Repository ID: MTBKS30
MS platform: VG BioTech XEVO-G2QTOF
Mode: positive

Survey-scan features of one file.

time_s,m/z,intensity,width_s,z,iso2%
130,311.132,5.7e2,2,-,-
130,411.074,7.1e2,1,-,-
130,458.158,6.1e2,1,-,-
130,426.024,6.0e2,3,-,-
130,353.086,9.5e2,4,-,-
130,371.095,7.6e2,3,-,-
130,606.246,5.1e2,1,-,-
130,197.046,4.6e2,2,-,-
131,157.049,5.5e2,4,-,-
131,127.074,5.5e2,1,-,-
131,147.064,4.6e2,3,-,-
131,400.149,1.2e3,1,-,-
131,798.125,4.4e2,1,-,-
131,259.128,1.1e3,3,-,-
131,411.066,6.8e2,1,-,-
131,313.091,4.3e2,1,-,-
131,328.199,4.5e2,1,-,-
132,371.100,5.0e2,2,-,-
132,139.039,6.3e2,1,-,-
132,224.165,5.9e2,2,-,-
132,278.606,6.0e2,1,-,-
132,322.210,5.5e2,2,-,-
132,129.055,4.4e2,4,-,-
132,224.169,5.7e2,2,-,-
132,501.275,5.7e2,1,-,-
132,370.144,4.8e2,3,-,-
133,345.188,5.1e2,2,-,-
133,178.050,6.3e2,3,-,-
133,308.196,1.0e3,3,-,-
133,413.189,9.1e2,1,1,-
133,235.114,1.2e3,3,-,-
134,125.065,1.3e3,4,1,-
134,123.043,9.7e2,3,-,-
134,171.063,5.7e2,1,-,-
134,164.048,4.4e2,1,-,-
135,157.050,6.4e2,0,-,-
135,307.085,4.4e2,2,-,-
135,138.054,5.0e2,3,-,-
135,605.245,5.7e2,1,-,-
135,322.212,4.5e2,1,-,-
135,167.069,4.8e2,1,-,-
135,337.095,4.8e2,1,-,-
135,171.066,4.7e2,1,-,-
135,373.111,7.0e2,3,-,-
135,181.049,5.1e2,3,-,-
135,147.064,4.6e2,3,-,-
136,167.073,6.2e2,1,-,-
136,261.088,4.7e2,1,-,-
136,158.003,4.3e2,1,-,-
136,157.050,5.4e2,2,-,-
136,192.065,1.1e3,3,-,-
137,209.091,1.3e3,3,-,-
137,121.065,8.5e2,2,-,-
137,149.060,4.9e2,2,-,-
137,245.091,5.3e2,1,-,-
137,131.048,5.9e2,2,-,-
137,149.056,5.3e2,1,-,-
137,138.092,4.6e2,2,-,-
138,542.229,7.7e2,1,-,-
138,355.093,5.6e2,1,-,-
138,542.216,7.0e2,2,1,-
138,209.094,1.0e3,1,-,-
138,427.205,4.7e2,2,-,-
138,138.091,4.6e2,1,-,-
138,198.086,8.7e2,2,-,-
138,137.060,6.0e2,2,-,-
138,245.093,7.6e2,4,1,-
138,415.095,5.0e2,2,-,-
138,165.054,9.3e2,3,-,-
138,188.040,8.1e2,1,-,-
138,168.067,4.5e2,1,-,-
139,128.949,4.6e2,2,-,-
139,198.078,5.1e2,1,-,-
139,182.118,4.7e2,3,-,-
139,249.118,4.6e2,1,-,-
139,290.084,5.8e2,1,-,-
140,261.087,1.1e3,5,-,-
140,427.175,7.9e2,1,-,-
140,198.081,4.6e2,1,-,-
140,141.959,5.2e2,3,-,-
140,427.161,1.2e3,1,-,-
140,130.966,6.7e2,6,-,-
140,158.066,4.6e2,1,-,-
140,247.097,4.4e2,1,-,-
140,210.114,9.0e2,2,-,-
140,361.144,4.9e2,1,-,-
140,285.594,4.9e2,1,-,-
140,308.096,6.8e2,1,-,-
141,277.601,1.3e3,1,-,-
141,279.611,9.9e2,1,-,-
141,227.105,5.8e2,1,-,-
141,285.598,9.1e2,2,-,-
141,290.088,5.1e2,1,-,-
141,245.092,5.8e2,2,-,-
141,241.092,1.1e3,2,-,-
141,308.091,5.7e2,2,-,-
141,305.073,4.6e2,0,-,-
141,158.005,4.6e2,1,-,-
141,247.091,6.9e2,3,-,-
142,221.091,9.9e2,2,-,-
142,270.595,5.7e2,2,-,-
142,241.595,4.3e2,1,-,-
142,277.600,1.4e3,2,-,-
142,483.198,1.2e3,3,-,-
142,483.193,1.0e3,2,-,-
142,355.155,7.8e2,1,-,-
142,355.148,9.1e2,2,-,-
142,221.096,6.6e2,1,-,-
142,197.078,4.8e2,1,-,-
142,227.102,9.7e2,3,1,-
142,359.090,6.1e2,2,-,-
142,428.163,5.2e2,2,-,-
142,182.080,5.2e2,3,-,-
142,308.101,5.1e2,2,-,-
143,619.242,5.7e2,1,1,-
143,158.002,4.9e2,6,-,-
143,285.594,7.1e2,1,-,-
143,320.171,6.5e2,1,-,-
143,158.117,9.2e2,1,-,-
143,619.250,6.8e2,1,-,-
143,606.240,9.4e2,3,-,-
143,385.112,6.8e2,3,1,-
143,241.090,6.3e2,1,-,-
143,141.957,4.8e2,3,-,-
144,139.039,8.4e2,3,-,-
144,251.101,6.0e2,1,-,-
144,254.141,5.2e2,1,-,-
144,355.104,5.2e2,1,-,-
145,606.232,5.1e2,1,1,-
145,252.107,4.9e2,2,-,-
145,556.199,8.8e2,1,-,-
145,267.132,7.5e2,2,-,-
145,202.107,6.0e2,2,-,-
145,232.097,8.0e2,3,-,-
145,265.119,7.9e2,1,-,-
146,221.125,1.4e3,3,-,-
146,115.086,6.5e2,2,-,-
146,283.130,5.2e2,2,-,-
146,605.287,5.9e2,2,1,-
146,202.109,5.0e2,1,-,-
147,605.297,6.8e2,1,-,-
147,322.206,6.1e2,1,-,-
147,265.121,6.7e2,1,-,-
147,606.269,5.4e2,1,-,-
147,141.959,5.0e2,10,-,-
147,355.098,4.4e2,1,-,-
147,355.148,8.4e2,3,-,-
148,355.104,8.1e2,1,-,-
148,203.138,6.6e2,2,-,-
148,556.215,4.6e2,1,-,-
148,517.146,4.9e2,2,-,-
148,141.956,4.9e2,1,-,-
148,355.101,1.1e3,0,-,-
148,577.300,5.9e2,3,-,-
148,284.172,6.5e2,1,-,-
148,371.100,5.1e2,2,-,-
148,284.167,1.0e3,1,-,-
148,265.123,5.9e2,2,-,-
148,660.167,5.4e2,3,1,-
148,193.069,5.2e2,1,-,-
148,182.080,4.7e2,1,-,-
149,577.280,5.8e2,1,-,-
149,157.050,6.0e2,1,-,-
149,130.967,5.0e2,7,-,-
149,658.158,4.9e2,4,-,-
149,253.142,9.7e2,1,-,-
149,606.230,6.5e2,0,-,-
150,139.041,4.5e2,1,-,-
150,606.250,5.3e2,1,1,-
150,220.118,4.3e2,2,-,-
150,355.106,1.1e3,2,-,-
150,147.044,4.8e2,1,-,-
151,606.239,6.4e2,2,-,-
151,218.119,4.3e2,1,-,-
151,236.148,7.0e2,2,-,-
151,157.998,4.3e2,1,-,-
152,110.019,4.4e2,3,-,-
152,240.160,4.4e2,1,-,-
153,355.102,4.5e2,1,-,-
154,213.076,7.4e2,2,-,-
154,209.153,5.7e2,2,-,-
154,155.069,5.1e2,2,-,-
154,195.065,1.4e3,3,-,-
154,105.071,4.7e2,1,-,-
154,281.101,1.4e3,1,-,-
154,213.074,7.8e2,1,-,-
154,199.060,5.2e2,3,-,-
154,158.003,5.1e2,7,-,-
155,135.101,1.1e3,3,-,-
155,252.141,1.1e3,4,-,-
155,605.237,9.1e2,3,-,-
155,691.199,4.4e2,1,-,-
155,130.966,6.6e2,4,-,-
155,691.177,4.5e2,1,-,-
156,139.040,4.3e2,1,-,-
156,182.982,4.5e2,1,-,-
156,207.103,6.8e2,3,-,-
156,342.219,6.6e2,2,-,-
156,110.019,5.6e2,3,-,-
157,852.308,6.3e2,2,1,-
158,474.108,1.1e3,3,-,-
158,207.101,6.3e2,3,-,-
158,182.986,5.4e2,3,-,-
158,273.061,4.4e2,3,-,-
159,252.145,6.4e2,1,-,-
159,708.198,4.6e2,1,-,-
159,762.095,4.3e2,1,-,-
159,803.130,6.1e2,1,1,-
159,454.176,7.8e2,1,-,-
159,404.229,6.0e2,3,-,-
159,167.068,4.4e2,1,-,-
159,224.129,5.5e2,2,-,-
159,692.196,5.4e2,3,-,-
159,249.124,5.0e2,1,-,-
160,142.086,1.0e3,3,-,-
160,518.136,8.9e2,2,1,-
160,110.020,5.0e2,5,-,-
160,141.958,4.6e2,6,-,-
160,804.139,5.1e2,1,-,-
160,1417.388,1.1e3,2,1,34
160,323.056,4.3e2,3,-,-
160,341.066,1.0e3,4,1,-
160,1418.409,6.1e2,2,-,-
160,706.165,4.4e2,1,-,-
160,518.141,8.1e2,3,-,-
160,804.126,5.1e2,1,-,-
160,224.133,4.8e2,2,-,-
160,974.364,4.3e2,2,-,-
161,167.072,4.6e2,1,-,-
161,1418.372,4.5e2,1,-,-
161,711.202,1.1e3,1,1,-
161,973.345,1.0e3,1,-,-
161,971.319,8.4e2,2,-,-
161,205.122,8.0e2,3,-,-
161,516.130,6.6e2,2,-,-
161,183.066,7.7e2,3,-,-
162,974.348,5.9e2,1,-,-
162,499.124,9.6e2,1,-,-
162,708.178,6.6e2,2,-,-
162,356.106,1.1e3,4,-,-
162,706.164,5.3e2,1,-,-
162,1417.400,4.8e2,1,-,-
162,710.220,1.3e3,1,-,-
162,341.070,7.9e2,2,-,-
162,706.169,4.4e2,3,-,-
163,762.121,4.7e2,1,-,-
163,684.216,4.3e2,1,-,-
163,691.200,1.0e3,1,-,-
163,973.334,5.9e2,1,-,-
163,181.052,5.3e2,1,-,-
163,707.193,1.3e3,1,-,-
163,516.113,4.8e2,1,-,-
163,449.206,4.6e2,1,-,-
163,973.368,4.6e2,1,-,-
163,1013.948,4.6e2,1,-,-
163,684.232,9.6e2,2,-,-
163,178.059,5.3e2,1,-,-
164,693.189,4.4e2,1,-,-
164,705.161,7.8e2,1,-,-
164,708.169,6.5e2,1,-,-
164,137.059,4.8e2,2,-,-
164,1418.405,4.4e2,1,-,-
164,169.048,9.1e2,2,-,-
164,658.168,4.8e2,1,-,-
164,449.197,8.8e2,3,-,-
164,1417.360,6.9e2,1,-,-
164,298.201,7.5e2,3,-,-
164,735.657,7.5e2,1,-,-
165,803.135,1.3e3,4,-,-
165,619.245,8.4e2,3,-,-
165,132.044,7.4e2,3,-,-
165,661.188,6.1e2,2,-,-
165,356.103,4.9e2,1,-,-
165,659.150,4.7e2,1,-,-
165,808.100,9.0e2,1,-,-
165,619.252,1.1e3,2,-,-
165,708.193,1.4e3,1,-,-
165,447.116,9.2e2,1,-,-
165,1470.293,7.9e2,3,1,-
165,320.175,6.9e2,1,-,-
165,736.663,6.9e2,1,-,-
165,736.135,4.5e2,1,-,-
165,762.099,8.3e2,1,-,-
165,726.223,1.1e3,4,1,24
165,1116.200,5.9e2,2,1,32
165,487.122,5.2e2,2,-,-
165,1471.288,4.8e2,1,-,-
165,402.575,1.4e3,3,-,-
165,1090.259,7.8e2,2,2,-
165,693.180,5.7e2,1,-,-
166,499.125,7.0e2,3,-,-
166,1415.387,5.5e2,2,-,-
166,1089.738,5.3e2,2,-,-
166,339.157,4.7e2,1,-,-
166,736.158,1.3e3,3,1,-
166,346.131,7.1e2,1,-,-
166,727.232,5.1e2,3,1,-
166,309.169,4.8e2,2,-,-
166,516.125,4.4e2,2,-,-
166,403.074,6.2e2,2,-,-
166,158.117,6.1e2,4,-,-
166,712.202,4.7e2,2,-,-
166,762.110,1.0e3,3,1,-
166,747.149,1.0e3,3,-,-
166,1418.425,7.3e2,1,-,-
166,693.200,6.4e2,3,-,-
166,308.170,5.8e2,1,-,-
166,1418.384,1.2e3,2,-,-
166,1090.229,6.0e2,1,-,-
166,1419.371,4.8e2,1,-,-
166,110.020,4.8e2,3,-,-
166,1417.398,1.4e3,2,-,-
166,289.112,1.1e3,3,-,-
166,205.122,1.1e3,2,-,-
166,659.150,5.8e2,2,-,-
166,809.107,4.6e2,1,-,-
166,736.656,7.4e2,2,-,-
166,804.142,5.7e2,1,-,-
166,662.174,5.4e2,2,-,-
166,1415.354,5.1e2,1,-,-
166,1471.310,4.5e2,2,1,-
166,324.103,4.5e2,1,-,-
166,196.096,1.3e3,3,-,-
166,499.143,5.5e2,1,-,-
166,308.165,4.9e2,1,-,-
166,157.046,4.6e2,1,-,-
166,705.182,4.4e2,1,-,-
167,515.129,6.9e2,1,-,-
167,718.117,5.7e2,4,-,-
167,242.175,4.5e2,1,-,-
167,1417.333,4.3e2,1,-,-
167,658.155,1.4e3,3,-,-
167,481.134,5.3e2,1,-,-
167,1417.371,1.0e3,1,-,-
167,1418.394,1.0e3,1,-,-
167,447.115,7.6e2,1,1,-
167,661.171,1.4e3,5,-,-
167,693.186,6.4e2,1,-,-
167,223.133,6.1e2,2,-,-
167,559.113,4.4e2,1,-,-
167,659.163,8.0e2,4,-,-
167,658.138,5.7e2,1,-,-
167,487.126,5.3e2,2,-,-
167,499.117,5.2e2,1,-,-
167,706.173,4.3e2,1,-,-
168,808.097,5.9e2,1,-,-
168,607.285,5.3e2,1,-,-
168,1417.416,5.2e2,1,-,-
168,747.155,6.5e2,1,-,-
168,579.223,6.4e2,1,-,-
168,808.130,4.4e2,1,-,-
168,158.003,4.4e2,2,-,-
168,914.288,1.3e3,3,-,-
168,196.060,6.8e2,2,-,-
168,182.985,4.6e2,2,-,-
168,711.216,6.7e2,1,-,-
168,515.099,6.3e2,1,-,-
168,481.124,4.9e2,1,-,-
168,164.042,4.8e2,2,-,-
168,443.230,6.5e2,1,-,-
168,658.153,9.6e2,4,-,-
168,146.059,7.2e2,2,-,-
168,721.252,6.6e2,2,-,-
168,803.146,5.3e2,1,-,-
168,402.576,5.1e2,1,-,-
168,661.159,6.1e2,2,-,-
168,403.151,4.6e2,2,-,-
169,488.242,6.5e2,1,-,-
169,911.274,8.2e2,2,-,-
169,295.056,9.7e2,1,-,-
169,281.099,7.7e2,3,-,-
169,516.121,6.5e2,2,-,-
169,1417.398,6.4e2,1,-,-
169,659.152,6.3e2,1,-,-
169,609.266,5.1e2,1,-,-
169,413.140,1.0e3,2,-,-
169,659.167,4.4e2,1,-,-
169,1416.373,5.8e2,1,-,-
169,325.093,4.4e2,1,-,-
170,689.177,4.5e2,4,-,-
170,249.122,5.4e2,1,-,-
170,182.088,1.4e3,3,-,-
170,399.109,8.4e2,1,-,-
170,337.090,5.7e2,3,-,-
170,158.001,5.3e2,0,-,-
170,711.190,1.1e3,1,-,-
170,516.115,5.6e2,1,-,-
170,189.090,5.3e2,2,-,-
170,406.204,7.5e2,1,-,-
170,658.143,5.7e2,2,-,-
170,137.060,5.6e2,1,-,-
171,454.171,8.1e2,3,-,-
171,659.157,4.4e2,1,-,-
171,1418.430,5.2e2,1,-,-
171,448.115,4.7e2,2,-,-
171,913.303,4.4e2,1,1,-
171,689.164,5.9e2,3,-,-
171,405.162,5.5e2,1,-,-
171,405.178,4.5e2,1,-,-
171,1415.366,1.2e3,1,-,-
